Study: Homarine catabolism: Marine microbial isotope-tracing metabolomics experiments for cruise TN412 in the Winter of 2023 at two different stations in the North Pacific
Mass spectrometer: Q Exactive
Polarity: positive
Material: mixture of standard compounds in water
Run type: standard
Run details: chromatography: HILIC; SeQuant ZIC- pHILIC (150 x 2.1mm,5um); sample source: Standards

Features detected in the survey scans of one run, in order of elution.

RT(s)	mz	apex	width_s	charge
623	238.988	7.6e4	16	-
623	313.144	4.7e4	8	-
623	123.007	4.7e4	7	-
624	95.050	9.9e4	11	-
624	94.547	9.1e4	13	-
624	218.139	7.8e4	26	-
624	333.082	7.7e4	9	-
624	179.997	7.3e4	10	-
624	244.118	6.3e4	49	-
624	120.973	4.9e4	28	-
624	277.088	4.9e4	16	-
624	64.017	4.1e4	17	-
625	73.077	6.6e4	24	-
625	261.031	5.6e4	20	-
625	263.233	5.5e4	19	-
626	221.023	9.2e4	10	-
626	88.113	7.3e4	38	-
626	437.997	5.2e4	15	-
627	145.660	4.9e4	8	-
627	396.037	4.3e4	18	-
628	130.159	6.8e4	50	-
628	101.060	6.1e4	16	-
628	112.062	5.3e4	21	-
628	185.077	4.9e4	19	-
628	73.533	4.7e4	42	-
629	113.110	1.3e5	38	-
630	83.015	1.2e5	69	-
630	223.987	4.6e4	31	-
630	94.546	1.1e5	29	-
630	213.094	4.9e4	18	-
630	86.032	4.0e4	9	-
631	128.071	7.2e4	11	-
631	284.098	6.2e4	10	-
631	128.107	5.7e4	43	-
631	151.023	5.0e4	8	-
631	368.017	3.5e4	11	-
632	287.040	7.6e4	11	-
632	167.053	7.0e4	8	-
632	60.058	5.6e4	13	-
632	82.066	4.4e4	13	-
632	97.040	3.9e4	16	-
632	112.421	2.9e4	10	-
633	171.065	1.4e5	9	-
633	102.055	1.3e5	15	-
633	188.035	1.1e5	9	-
633	74.024	1.1e5	8	-
633	324.166	5.8e4	7	-
633	399.110	5.6e4	11	-
633	257.153	4.0e4	16	-
633	139.050	3.7e4	38	-
633	234.185	3.3e4	20	-
634	75.027	9.1e4	8	-
634	222.047	7.9e4	13	-
634	228.015	7.1e4	12	-
634	262.040	6.4e4	5	-
634	152.047	6.3e4	9	-
634	234.134	5.9e4	13	-
634	103.051	5.9e4	11	-
634	282.155	5.8e4	10	-
634	304.151	4.8e4	7	-
634	231.047	4.7e4	8	-
634	165.064	4.7e4	11	-
634	139.123	3.5e4	31	-
634	141.114	2.6e4	16	-
635	240.058	1.5e5	14	-
635	263.074	7.8e4	11	-
635	150.030	5.2e4	8	-
635	221.013	4.9e4	11	-
635	270.076	4.5e4	11	-
635	400.244	4.4e4	17	-
635	242.055	3.7e4	7	-
636	126.092	4.2e4	15	-
636	150.027	4.1e4	5	-
636	123.966	2.8e4	17	-
636	199.181	2.7e4	21	-
637	339.065	3.4e4	6	-
637	279.003	3.2e4	21	-
638	88.022	6.3e4	17	-
638	250.051	4.5e4	12	-
638	110.097	4.0e4	23	-
639	280.038	8.6e4	14	-
639	226.108	4.4e4	25	-
639	67.042	3.1e4	10	-
639	182.081	2.9e4	5	-
639	165.114	2.7e4	24	-
640	333.082	4.2e4	23	-
640	129.066	3.4e4	25	-
640	233.112	3.1e4	18	-
640	142.061	2.9e4	5	-
640	200.042	5.2e4	24	-
640	165.058	4.8e4	12	-
640	407.111	4.8e4	14	-
640	195.123	3.1e4	6	-
640	97.077	2.7e4	14	-
641	94.547	6.8e4	7	-
641	270.149	3.9e4	16	-
641	93.041	3.8e4	23	-
641	448.125	3.4e4	10	-
641	226.180	2.6e4	15	-
642	635.110	1.2e5	13	1
642	199.169	4.2e4	26	-
642	149.117	4.0e4	58	-
642	125.108	3.6e4	18	-
642	343.295	2.3e4	5	-
643	127.073	1.5e5	24	-
643	184.030	4.0e4	9	-
643	118.123	3.1e4	17	-
644	274.274	4.4e4	23	-
645	341.104	5.9e4	28	-
645	223.097	4.3e4	22	-
645	270.012	3.8e4	22	-
645	293.124	3.7e4	10	-
645	171.138	2.8e4	17	-
645	219.990	2.7e4	11	-
645	111.092	2.6e4	15	-
645	240.986	2.6e4	10	-
645	102.034	2.6e4	12	-
646	95.050	6.9e4	6	-
646	138.028	3.4e4	23	-
646	114.559	3.0e4	16	-
646	91.543	2.7e4	7	-
646	157.097	2.5e4	6	-
647	64.017	4.5e4	30	-
647	115.123	3.6e4	11	-
647	93.045	2.5e4	8	-
648	94.546	9.6e4	19	-
648	221.024	5.3e4	27	-
648	368.098	3.9e4	26	-
648	83.536	2.7e4	7	-
648	284.197	2.4e4	6	-
648	338.056	2.2e4	11	-
649	242.020	3.4e4	22	-
649	77.039	2.8e4	26	-
649	304.249	2.7e4	10	-
650	231.983	4.0e4	20	-
650	414.981	3.8e4	27	-
650	132.102	2.2e4	14	-
651	60.058	4.1e4	17	-
651	83.038	3.4e4	7	-
651	352.981	3.3e4	17	-
651	271.008	3.3e4	28	-
651	112.051	3.2e4	7	-
651	88.051	3.1e4	21	-
651	454.961	2.4e4	7	-
651	383.218	2.4e4	12	-
652	259.008	6.4e4	55	-
652	179.997	4.6e4	56	-
652	120.973	3.8e4	54	-
652	114.128	3.0e4	26	-
652	542.940	2.9e4	14	-
652	112.175	2.9e4	6	-
652	307.957	2.7e4	8	-
652	170.027	2.5e4	16	-
652	499.952	2.4e4	10	-
652	308.991	2.2e4	9	-
652	123.008	3.4e4	19	-
652	143.030	3.1e4	17	-
652	110.072	3.1e4	17	-
652	501.914	2.9e4	25	-
652	382.130	2.6e4	18	-
653	297.049	4.2e4	48	-
653	159.016	4.1e4	51	-
653	216.006	3.5e4	16	-
653	160.013	3.4e4	21	-
653	185.077	3.2e4	23	-
653	498.951	2.9e4	15	-
653	248.170	2.8e4	8	-
653	198.008	2.6e4	20	-
653	234.134	2.4e4	5	-
654	101.025	6.1e4	5	-
656	306.118	1.2e5	12	-
656	314.002	5.8e4	34	-
656	243.083	5.0e4	12	-
656	396.970	3.7e4	20	-
656	85.077	3.6e4	10	-
656	339.264	2.8e4	15	-
657	95.050	7.3e4	10	-
657	266.099	5.2e4	9	-
657	151.035	4.7e4	25	-
657	277.088	3.6e4	21	-
657	215.088	3.5e4	5	-
657	83.018	2.6e4	20	-
658	105.045	3.6e4	36	-
658	82.066	3.1e4	17	-
658	97.029	2.8e4	11	-
659	163.073	1.2e5	11	-
659	225.072	1.2e5	8	-
659	165.051	1.0e5	17	-
659	306.079	5.3e4	11	-
659	195.093	4.8e4	21	-
659	161.542	3.2e4	5	-
659	131.034	3.1e4	8	-
659	106.066	2.7e4	17	-
659	183.033	2.4e4	18	-
659	256.166	2.4e4	23	-
660	85.029	9.4e4	9	-
660	95.050	7.6e4	15	-
660	142.035	5.4e4	14	-
660	412.057	4.5e4	9	-
660	90.056	4.2e4	11	-
